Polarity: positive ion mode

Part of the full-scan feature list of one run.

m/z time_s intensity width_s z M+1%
171.148 988 2.9e1 14 - -
718.577 988 2.6e1 3 - -
809.571 988 2.4e1 4 - -
705.508 989 5.6e1 6 - -
808.547 989 3.0e1 5 - -
677.451 989 2.4e1 5 - -
170.095 990 2.8e1 8 - -
579.257 991 4.4e1 3 - -
661.485 991 4.2e1 3 - -
177.051 991 2.7e1 3 - -
338.279 991 2.6e1 4 - -
188.958 992 3.9e1 18 - -
105.955 992 2.7e1 42 - -
324.323 992 2.3e1 3 - -
613.499 993 4.5e1 5 1 45
617.452 993 3.9e1 7 - -
583.431 993 3.3e1 6 - -
181.120 993 2.8e1 5 - -
926.569 993 2.4e1 4 - -
886.547 993 2.2e1 5 - -
762.516 994 4.4e1 4 1 51
573.424 994 4.0e1 4 - -
445.310 994 6.6e1 3 - -
569.473 994 3.7e1 5 - -
651.268 994 2.8e1 6 - -
177.056 994 2.4e1 6 - -
484.373 994 2.3e1 6 - -
767.464 994 2.3e1 5 - -
435.146 995 6.8e1 6 - -
574.437 995 2.8e1 2 - -
437.144 996 6.7e1 8 1 36
485.375 996 3.8e1 4 - -
367.226 996 3.2e1 8 - -
111.018 996 2.6e1 10 - -
371.316 996 2.4e1 4 - -
524.445 996 6.7e1 5 1 28
529.396 996 4.3e1 3 - -
190.957 996 3.6e1 17 - -
229.135 996 2.6e1 7 - -
480.419 997 4.4e1 6 - -
639.269 997 2.2e1 3 - -
750.514 999 7.9e1 3 1 47
435.146 999 2.7e1 3 - -
571.432 999 8.4e1 4 1 37
755.479 999 3.9e1 3 - -
280.163 1000 3.5e1 4 - -
167.032 1000 8.5e1 6 - -
609.297 1001 4.4e1 7 - -
700.567 1002 3.9e1 7 - -
241.173 1002 2.9e1 4 - -
259.186 1002 9.4e1 4 - -
129.054 1002 6.9e1 4 - -
147.063 1002 3.8e1 6 - -
111.042 1002 3.1e1 6 - -
142.096 1003 5.2e1 52 - -
170.094 1003 2.9e1 19 - -
171.145 1004 2.2e1 8 - -
431.342 1005 3.6e1 8 1 42
188.960 1006 3.4e1 4 - -
431.350 1007 3.4e1 4 - -
171.147 1010 2.6e1 10 - -
190.958 1011 3.8e1 11 - -
177.051 1011 2.7e1 11 - -
759.446 1013 2.8e1 3 - -
559.429 1013 7.4e1 3 - -
739.505 1014 5.2e1 4 - -
743.471 1014 2.5e1 4 - -
182.190 1014 2.4e1 14 - -
188.954 1015 3.3e1 4 - -
610.182 1015 6.6e1 4 1 51
188.959 1015 3.7e1 7 - -
234.958 1015 2.4e1 4 - -
760.439 1016 7.8e1 4 - -
772.487 1016 6.9e1 2 - -
699.455 1016 6.2e1 3 - -
760.453 1016 5.2e1 6 - -
759.414 1016 4.5e1 3 - -
182.187 1016 3.2e1 6 - -
779.542 1017 5.5e1 5 - -
605.367 1017 5.3e1 8 - -
686.433 1017 3.7e1 7 - -
767.523 1017 7.6e1 3 - -
821.535 1017 3.3e1 7 - -
781.477 1017 2.4e1 5 - -
233.189 1018 4.3e1 5 - -
808.563 1018 3.7e1 4 - -
503.360 1018 3.4e1 6 - -
429.363 1018 3.1e1 4 - -
847.566 1018 9.7e1 4 - -
834.569 1018 8.2e1 3 - -
475.338 1018 5.4e1 4 - -
583.434 1018 5.4e1 5 - -
836.545 1018 4.3e1 5 - -
815.501 1018 3.8e1 5 - -
469.274 1018 3.3e1 5 - -
595.431 1018 2.6e1 5 1 49
1084.840 1019 8.2e1 4 1 83
515.370 1019 5.8e1 5 - -
337.266 1019 5.8e1 4 - -
926.586 1019 5.5e1 4 - -
836.557 1019 4.3e1 5 - -
584.430 1019 3.8e1 4 - -
215.173 1019 3.6e1 5 - -
775.487 1019 3.2e1 3 - -
828.524 1019 2.9e1 4 - -
502.348 1019 4.3e1 7 - -
812.532 1019 2.6e1 3 - -
762.502 1019 2.5e1 4 - -
810.525 1020 8.2e1 7 - -
787.459 1020 6.3e1 4 - -
502.357 1020 4.6e1 6 - -
645.396 1020 4.3e1 8 - -
781.492 1020 2.8e1 4 - -
837.544 1020 2.3e1 4 - -
767.534 1020 8.2e1 3 - -
321.311 1020 7.3e1 3 1 24
811.539 1020 3.6e1 4 - -
772.478 1021 5.2e1 5 1 63
692.425 1021 3.7e1 4 - -
477.322 1021 3.2e1 7 - -
228.191 1021 7.3e1 3 - -
703.421 1021 6.8e1 5 1 53
612.183 1021 5.1e1 3 - -
759.401 1021 4.4e1 4 - -
800.471 1021 4.1e1 6 1 68
543.398 1021 3.8e1 8 - -
760.440 1022 7.3e1 4 - -
743.432 1022 7.0e1 4 1 49
674.410 1022 3.9e1 5 - -
754.479 1022 3.8e1 5 - -
732.456 1022 3.5e1 4 - -
440.356 1022 2.3e1 3 - -
760.427 1022 6.6e1 4 - -
611.186 1022 6.4e1 5 - -
312.324 1022 2.9e1 5 - -
953.589 1023 5.9e1 5 - -
536.164 1023 5.3e1 5 1 53
396.336 1023 2.4e1 3 - -
610.181 1023 9.1e1 5 - -
345.244 1023 2.7e1 5 - -
958.546 1023 2.5e1 5 - -
182.187 1024 3.9e1 17 - -
606.277 1026 5.5e1 9 - -
484.378 1026 3.3e1 17 - -
493.243 1026 2.6e1 4 - -
981.636 1026 2.2e1 3 - -
124.087 1027 3.0e1 14 - -
518.295 1028 5.8e1 6 - -
489.351 1028 5.3e1 8 - -
236.961 1028 3.8e1 13 - -
976.544 1029 7.9e1 7 1 47
587.444 1029 6.4e1 4 - -
518.300 1029 5.1e1 8 - -
933.528 1029 3.9e1 7 - -
491.243 1029 2.5e1 7 - -
144.981 1029 7.5e1 24 - -
571.436 1029 2.9e1 4 - -
910.498 1029 2.8e1 4 - -
102.074 1030 8.0e1 53 - -
848.500 1030 8.0e1 6 - -
569.419 1030 7.5e1 9 1 58
595.465 1030 6.0e1 12 1 60
267.267 1030 5.2e1 4 - -
557.598 1030 4.8e1 2 - -
445.365 1030 3.7e1 8 - -
554.515 1030 3.3e1 2 - -
1046.490 1030 3.0e1 8 - -
785.449 1030 2.6e1 4 - -
757.526 1030 2.4e1 3 - -
267.262 1030 5.4e1 4 - -
1043.486 1030 4.5e1 7 - -
980.620 1030 3.4e1 11 1 65
889.532 1031 4.7e1 14 - -
910.487 1031 3.6e1 10 - -
616.492 1031 2.6e1 2 - -
419.308 1031 8.1e1 13 - -
893.483 1031 3.5e1 11 - -
957.615 1032 5.5e1 12 - -
952.585 1032 2.7e1 4 - -
981.635 1032 2.3e1 7 - -
1045.484 1033 4.7e1 14 - -
849.496 1033 4.2e1 6 - -
853.447 1033 3.3e1 13 - -
599.456 1033 2.5e1 3 - -
569.410 1033 7.3e1 6 - -
1043.493 1033 3.3e1 3 - -
869.433 1033 2.7e1 6 - -
673.420 1033 2.5e1 7 - -
910.470 1034 2.9e1 3 - -
440.352 1034 2.7e1 11 - -
770.561 1035 4.9e1 3 1 55
190.956 1035 4.6e1 18 - -
771.579 1035 2.8e1 4 - -
929.566 1035 7.0e1 19 1 32
796.585 1035 3.3e1 4 - -
950.518 1035 2.8e1 9 - -
229.141 1035 2.8e1 10 - -
528.405 1035 2.8e1 8 - -
170.096 1035 2.7e1 5 - -
888.526 1036 8.4e1 14 - -
